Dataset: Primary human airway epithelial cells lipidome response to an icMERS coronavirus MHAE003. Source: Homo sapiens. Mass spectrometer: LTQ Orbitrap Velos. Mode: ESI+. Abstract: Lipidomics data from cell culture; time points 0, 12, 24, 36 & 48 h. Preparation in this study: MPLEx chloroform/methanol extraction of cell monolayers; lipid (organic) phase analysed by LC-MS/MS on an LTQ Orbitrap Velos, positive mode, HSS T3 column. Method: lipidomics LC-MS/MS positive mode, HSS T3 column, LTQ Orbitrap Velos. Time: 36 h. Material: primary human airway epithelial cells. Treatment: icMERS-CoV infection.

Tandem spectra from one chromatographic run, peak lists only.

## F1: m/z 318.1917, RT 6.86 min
Product m/z = 171.0945, 301.3593, 113.1419, 111.1345, 273.3369, 286.3254, 272.2415, 107.1407, 127.1198, 139.1353
height = 1.00, 0.50, 0.36, 0.18, 0.14, 0.13, 0.11, 0.10, 0.08, 0.05

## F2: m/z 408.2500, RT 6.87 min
Product m/z = 292.3013, 332.3293, 360.3374, 362.2874, 292.9498, 361.3422, 363.2817, 390.3424
height = 1.00, 0.24, 0.13, 0.10, 0.06, 0.06, 0.05, 0.05

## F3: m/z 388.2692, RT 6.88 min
Product m/z = 325.3152, 343.3396, 105.0908, 371.3438, 309.3257, 370.3872, 282.1667, 281.2006, 216.2391, 264.2816, 353.3711, 127.0624, 342.6668, 356.4276, 97.1258, 344.0346, 123.1617, 263.3165, 265.2596, 328.3553, 369.4270
height = 1.00, 0.51, 0.41, 0.41, 0.39, 0.36, 0.19, 0.14, 0.10, 0.08, 0.08, 0.07, 0.07, 0.07, 0.07, 0.06, 0.06, 0.06, 0.06, 0.06, 0.05

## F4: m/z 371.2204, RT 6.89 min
Product m/z = 326.3039, 354.2771, 353.3065
height = 1.00, 0.26, 0.10

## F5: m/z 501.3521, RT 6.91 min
Product m/z = 441.2498, 484.4606, 483.4247, 440.4225, 469.3456, 427.4564, 353.2737, 255.2355, 442.3027, 456.4017, 253.2240, 295.3593, 369.3924, 313.2753, 443.4215, 383.4151, 200.1976, 318.2988, 184.1974, 425.4218, 237.2069, 493.0663
height = 1.00, 0.45, 0.24, 0.12, 0.11, 0.10, 0.09, 0.09, 0.08, 0.08, 0.08, 0.07, 0.06, 0.06, 0.06, 0.05, 0.05, 0.05, 0.05, 0.04, 0.04, 0.04

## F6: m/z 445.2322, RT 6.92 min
Product m/z = 295.1888, 195.1371, 221.1502, 233.1502, 296.1919, 359.0274, 413.1375, 195.0980, 255.1194, 386.2518, 239.1224, 106.9168, 149.1354, 119.0488, 149.0452, 105.0536, 380.8688, 225.9805, 126.0929, 96.1199, 368.2210, 291.0067, 91.9481
height = 1.00, 0.86, 0.30, 0.30, 0.27, 0.26, 0.17, 0.15, 0.12, 0.12, 0.12, 0.11, 0.11, 0.10, 0.10, 0.09, 0.09, 0.09, 0.09, 0.09, 0.09, 0.09, 0.08

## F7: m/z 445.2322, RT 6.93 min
Product m/z = 429.2262, 295.2796, 296.3477, 427.4427, 413.3500, 377.4213, 382.4519, 195.2085, 239.2599, 329.3605, 428.3696, 197.2307, 357.4149, 383.2916, 381.3773, 255.2897, 371.4331, 215.1360, 426.4768, 387.3645, 399.3608, 385.4020, 360.6738, 400.3992, 415.4890, 269.2858, 305.2409, 339.2336, 386.4486, 409.4925, 313.3861, 304.3739, 311.3475, 309.2205, 368.3872, 182.9623
height = 1.00, 0.82, 0.30, 0.28, 0.25, 0.23, 0.19, 0.16, 0.15, 0.15, 0.14, 0.14, 0.13, 0.13, 0.12, 0.12, 0.11, 0.11, 0.11, 0.11, 0.10, 0.09, 0.08, 0.08, 0.07, 0.07, 0.07, 0.07, 0.07, 0.06, 0.06, 0.06, 0.06, 0.05, 0.05, 0.05

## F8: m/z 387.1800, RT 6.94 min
Product m/z = 281.2292, 263.2444, 127.0452, 265.2703, 119.0947, 369.3932, 233.1801, 281.9000, 145.0486, 97.0801, 245.1151, 137.1079, 109.1424, 203.2084, 341.3537, 370.3250
height = 1.00, 0.38, 0.32, 0.22, 0.16, 0.15, 0.13, 0.11, 0.11, 0.10, 0.09, 0.06, 0.05, 0.05, 0.05, 0.04

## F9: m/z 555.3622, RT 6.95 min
Product m/z = 423.4960, 298.3222, 341.4191, 424.1582, 298.9522
height = 1.00, 0.47, 0.10, 0.08, 0.06

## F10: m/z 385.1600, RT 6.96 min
Product m/z = 249.1767, 367.3218, 265.2137, 249.8671, 119.0475, 231.1555, 368.2802
height = 1.00, 0.60, 0.14, 0.11, 0.10, 0.06, 0.06

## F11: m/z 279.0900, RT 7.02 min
Product m/z = 261.3003, 243.2970, 149.0648, 233.2482, 193.2043, 237.2610, 251.2211, 247.3083, 262.2999
height = 1.00, 0.18, 0.12, 0.12, 0.06, 0.06, 0.05, 0.05, 0.04

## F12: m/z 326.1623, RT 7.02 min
Product m/z = 308.3031, 243.1643, 294.2600, 291.3169, 280.2122, 311.3741, 137.1480, 182.1944
height = 1.00, 0.71, 0.30, 0.11, 0.10, 0.08, 0.06, 0.05

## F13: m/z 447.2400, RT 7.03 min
Product m/z = 402.2376, 181.0228, 289.1049, 290.0915, 105.0702, 272.0828, 119.0485, 106.0715, 171.1484, 313.1631, 333.8287, 110.8649, 242.7834, 188.0499
height = 1.00, 0.29, 0.21, 0.16, 0.10, 0.10, 0.09, 0.06, 0.06, 0.05, 0.05, 0.05, 0.05, 0.04

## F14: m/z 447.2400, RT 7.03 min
Product m/z = 402.3517, 429.4557, 388.3365, 289.1803, 387.3619, 431.2944, 384.4083, 415.3372, 389.3805, 430.4183, 401.4922, 345.3972, 411.3490
height = 1.00, 0.29, 0.20, 0.19, 0.12, 0.11, 0.11, 0.09, 0.06, 0.06, 0.05, 0.05, 0.04

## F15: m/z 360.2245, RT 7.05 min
Product m/z = 360.2270, 342.2168, 277.1539, 276.0656, 277.0497, 286.1542, 276.1695, 318.2164, 259.1435, 286.0502, 91.0543, 342.1192, 193.0975
height = 1.00, 0.13, 0.07, 0.06, 0.05, 0.04, 0.03, 0.02, 0.01, 0.01, 0.01, 0.01, 0.01

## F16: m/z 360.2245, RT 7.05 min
Product m/z = 342.3604, 343.3123, 277.2261, 297.3397, 315.3138, 279.3146, 328.3503
height = 1.00, 0.31, 0.20, 0.19, 0.17, 0.05, 0.05

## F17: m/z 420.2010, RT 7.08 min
Product m/z = 403.3070, 402.4314, 283.1987, 385.3492, 375.3227, 357.3842, 388.3799, 336.3515
height = 1.00, 0.34, 0.19, 0.13, 0.09, 0.08, 0.07, 0.05

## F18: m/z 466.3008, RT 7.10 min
Product m/z = 448.5198, 408.4485, 421.4384, 449.4396, 420.4715, 403.2749, 434.5136, 447.4951, 389.4078, 419.4562, 123.0390, 407.4209, 431.5042, 387.4069, 157.1905, 385.4450, 379.4220, 430.4374, 99.1263, 315.3721, 365.3973, 409.3297, 97.1360, 418.4466, 155.1987
height = 1.00, 0.95, 0.83, 0.46, 0.35, 0.21, 0.15, 0.15, 0.12, 0.10, 0.10, 0.10, 0.07, 0.07, 0.06, 0.06, 0.06, 0.05, 0.05, 0.05, 0.04, 0.04, 0.04, 0.04, 0.04

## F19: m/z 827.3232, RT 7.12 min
Product m/z = 782.5684, 425.3484, 561.3348, 409.2948, 795.7222, 662.4524, 781.6677, 642.7258, 810.4412, 740.6882, 543.3636, 791.5759, 641.6626, 809.4838, 441.3386, 709.8259, 783.6443, 769.0389, 718.1389, 787.3682, 767.7891, 556.4951, 691.3950, 436.0110, 679.6707
height = 1.00, 0.50, 0.28, 0.24, 0.22, 0.17, 0.15, 0.14, 0.13, 0.12, 0.10, 0.09, 0.09, 0.09, 0.08, 0.08, 0.07, 0.06, 0.05, 0.05, 0.05, 0.05, 0.05, 0.04, 0.04

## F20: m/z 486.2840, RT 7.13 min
Product m/z = 387.3499, 210.2465, 210.9276, 468.5135, 426.3501, 425.3714, 469.4507, 369.2968, 467.4636, 281.2830, 423.4102
height = 1.00, 0.67, 0.10, 0.08, 0.07, 0.07, 0.06, 0.06, 0.06, 0.05, 0.05

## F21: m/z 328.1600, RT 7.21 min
Product m/z = 245.1988, 311.2743, 310.3652, 256.2255, 179.2183, 265.2298, 293.3237, 284.2673, 254.2751, 271.9200, 292.2769, 282.2787, 275.3247, 181.2265, 119.1109, 286.2911, 225.8759, 151.0654, 268.3187, 244.2706, 266.1452
height = 1.00, 0.89, 0.80, 0.53, 0.30, 0.19, 0.19, 0.14, 0.10, 0.09, 0.09, 0.08, 0.08, 0.06, 0.06, 0.06, 0.05, 0.05, 0.05, 0.05, 0.04

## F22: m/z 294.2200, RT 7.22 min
Product m/z = 164.0700, 182.0806, 193.0966, 220.1326, 178.1224, 176.0699, 124.0832, 276.2021, 123.0801, 238.1431, 276.1663, 206.1526, 219.1375, 122.0584, 150.0633, 245.8295, 284.3421, 153.1261, 150.9485, 266.0703, 109.8734, 232.9712, 106.9246, 190.0749
height = 1.00, 0.85, 0.44, 0.37, 0.31, 0.30, 0.27, 0.23, 0.22, 0.21, 0.18, 0.16, 0.15, 0.12, 0.11, 0.10, 0.09, 0.08, 0.08, 0.08, 0.08, 0.08, 0.08, 0.07

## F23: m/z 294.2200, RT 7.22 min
Product m/z = 276.3148, 182.0496, 266.2607, 234.2731, 193.2348, 182.8602, 251.3050, 278.1340, 175.8703, 279.8284, 264.3126
height = 1.00, 0.63, 0.19, 0.18, 0.15, 0.10, 0.06, 0.05, 0.05, 0.04, 0.04

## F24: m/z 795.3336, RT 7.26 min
Product m/z = 409.2689, 763.6938, 737.2299, 675.5992, 759.5554, 777.8672, 735.5769, 541.5109, 697.7871, 513.5872, 732.6365, 760.5767, 777.2545, 623.4691, 765.6483, 523.4545, 549.6584, 678.6055, 325.3612, 597.6097, 591.6267, 562.5651, 588.6763, 607.5707, 433.3594, 611.7007, 609.9774, 745.7898, 671.9879, 503.4429, 742.5870, 757.4858, 469.5760, 605.8346, 707.6760, 719.5873
height = 1.00, 0.48, 0.33, 0.32, 0.27, 0.23, 0.19, 0.14, 0.14, 0.12, 0.12, 0.12, 0.12, 0.11, 0.11, 0.11, 0.10, 0.10, 0.10, 0.09, 0.09, 0.09, 0.08, 0.08, 0.08, 0.07, 0.07, 0.07, 0.07, 0.07, 0.07, 0.07, 0.07, 0.07, 0.07, 0.07

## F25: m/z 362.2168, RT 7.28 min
Product m/z = 247.1658, 292.2012, 278.0630, 344.2323, 279.0468, 288.1700, 248.1695, 279.1700, 209.1279, 278.1852, 291.1920, 288.0477, 287.1571, 315.2288, 277.1734, 293.1850, 320.1967, 277.0697, 233.1501
height = 1.00, 0.99, 0.59, 0.46, 0.28, 0.27, 0.20, 0.19, 0.17, 0.14, 0.12, 0.11, 0.06, 0.06, 0.06, 0.06, 0.06, 0.05, 0.04

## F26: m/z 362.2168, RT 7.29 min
Product m/z = 345.2653, 247.2424, 344.3675, 279.2520, 291.2980, 292.2831, 99.1284, 343.3797, 97.0915, 157.0786, 113.1195, 181.2167, 330.3274, 101.0936, 278.1981, 115.0580, 316.3808, 315.3788, 293.3246, 139.1557, 317.3535, 169.1793, 299.3369, 311.3784, 127.1449, 346.3224, 305.3407
height = 1.00, 0.64, 0.60, 0.35, 0.33, 0.23, 0.22, 0.18, 0.14, 0.13, 0.12, 0.10, 0.10, 0.10, 0.10, 0.09, 0.08, 0.08, 0.07, 0.06, 0.06, 0.06, 0.05, 0.05, 0.05, 0.05, 0.05

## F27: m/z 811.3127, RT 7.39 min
Product m/z = 409.3381, 425.2914, 626.7732, 723.7244, 712.8422, 779.5315, 793.9515, 604.8010, 625.9269, 724.7487, 751.6036, 713.8489, 773.6096, 410.3027, 208.0741, 603.7201, 781.6155, 675.5413, 727.8149, 775.6217, 762.2642, 767.9152, 615.4492, 672.9006, 413.1581, 655.8135, 235.2029, 485.3294, 233.2881, 581.7515, 411.3605, 273.2646, 545.3528, 689.7218, 688.7450, 223.1395
height = 1.00, 0.73, 0.27, 0.25, 0.23, 0.23, 0.22, 0.21, 0.20, 0.18, 0.16, 0.15, 0.14, 0.14, 0.12, 0.09, 0.09, 0.08, 0.08, 0.08, 0.08, 0.06, 0.06, 0.06, 0.06, 0.06, 0.05, 0.05, 0.05, 0.05, 0.05, 0.05, 0.05, 0.05, 0.05, 0.04

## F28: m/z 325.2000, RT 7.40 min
Product m/z = 307.3288, 283.2849, 267.3065, 293.2997, 137.1290, 123.1534, 265.2304, 308.3291, 279.3495, 243.1619, 127.1325, 251.2864, 139.1439, 179.1787, 225.2797, 241.2947, 165.1617, 113.1320, 193.2217, 223.1483, 185.2362, 199.2554
height = 1.00, 0.24, 0.22, 0.19, 0.16, 0.16, 0.13, 0.11, 0.10, 0.09, 0.08, 0.08, 0.08, 0.07, 0.07, 0.06, 0.06, 0.05, 0.04, 0.04, 0.04, 0.04

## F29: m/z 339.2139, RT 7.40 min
Product m/z = 263.1609, 163.0722, 339.2129, 309.2024, 245.1502, 119.0488
height = 1.00, 0.25, 0.10, 0.06, 0.05, 0.04

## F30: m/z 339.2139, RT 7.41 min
Product m/z = 263.2910, 321.3651, 309.3510, 264.1356, 293.3354, 307.3774
height = 1.00, 0.19, 0.14, 0.08, 0.06, 0.05
